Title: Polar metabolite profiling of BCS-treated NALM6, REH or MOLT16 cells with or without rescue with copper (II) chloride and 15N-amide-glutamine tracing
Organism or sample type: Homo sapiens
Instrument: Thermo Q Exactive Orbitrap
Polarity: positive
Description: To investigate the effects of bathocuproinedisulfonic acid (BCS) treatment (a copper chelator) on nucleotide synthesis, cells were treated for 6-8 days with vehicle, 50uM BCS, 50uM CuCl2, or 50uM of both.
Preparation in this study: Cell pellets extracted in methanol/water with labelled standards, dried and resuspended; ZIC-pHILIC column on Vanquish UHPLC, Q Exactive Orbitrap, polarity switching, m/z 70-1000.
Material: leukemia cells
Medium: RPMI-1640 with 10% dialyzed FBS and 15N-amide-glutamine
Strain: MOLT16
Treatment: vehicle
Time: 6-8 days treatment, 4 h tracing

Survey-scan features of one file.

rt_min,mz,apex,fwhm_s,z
14.50,393.003,7.5e4,14,-
14.50,349.039,7.0e4,24,-
14.50,277.199,6.7e4,122,-
14.53,75.075,7.7e4,11,-
14.53,175.103,7.1e4,23,-
14.53,175.182,6.2e4,6,-
14.55,175.058,1.0e5,26,-
14.55,993.702,9.4e4,24,-
14.55,290.268,7.6e4,343,-
14.55,621.315,6.1e4,30,-
14.58,130.098,7.8e5,26,-
14.58,198.105,7.1e4,26,-
14.58,175.096,6.8e4,14,-
14.58,124.041,6.4e4,177,-
14.60,158.093,9.3e5,26,1
14.60,138.106,1.7e5,15,-
14.60,238.115,1.2e5,23,-
14.60,172.142,7.4e4,448,-
14.63,175.111,5.8e5,12,-
14.63,70.065,3.8e5,23,-
14.63,175.129,2.2e5,24,-
14.63,185.119,2.0e5,15,-
14.63,157.109,1.3e5,24,-
14.63,710.217,1.3e5,32,-
14.63,290.240,1.1e5,508,-
14.63,219.109,8.5e4,23,-
14.63,73.063,7.7e4,15,-
14.63,241.064,6.6e4,23,-
14.63,87.079,6.4e4,23,-
14.65,219.083,5.4e5,21,1
14.65,175.126,3.5e5,29,-
14.65,167.104,2.2e5,24,-
14.65,253.096,1.8e5,26,-
14.65,229.091,1.6e5,23,-
14.65,179.091,1.3e5,21,-
14.65,175.132,1.1e5,29,-
14.65,185.134,1.0e5,27,-
14.65,175.059,9.8e4,9,-
14.65,710.360,8.5e4,39,-
14.65,391.051,7.5e4,26,-
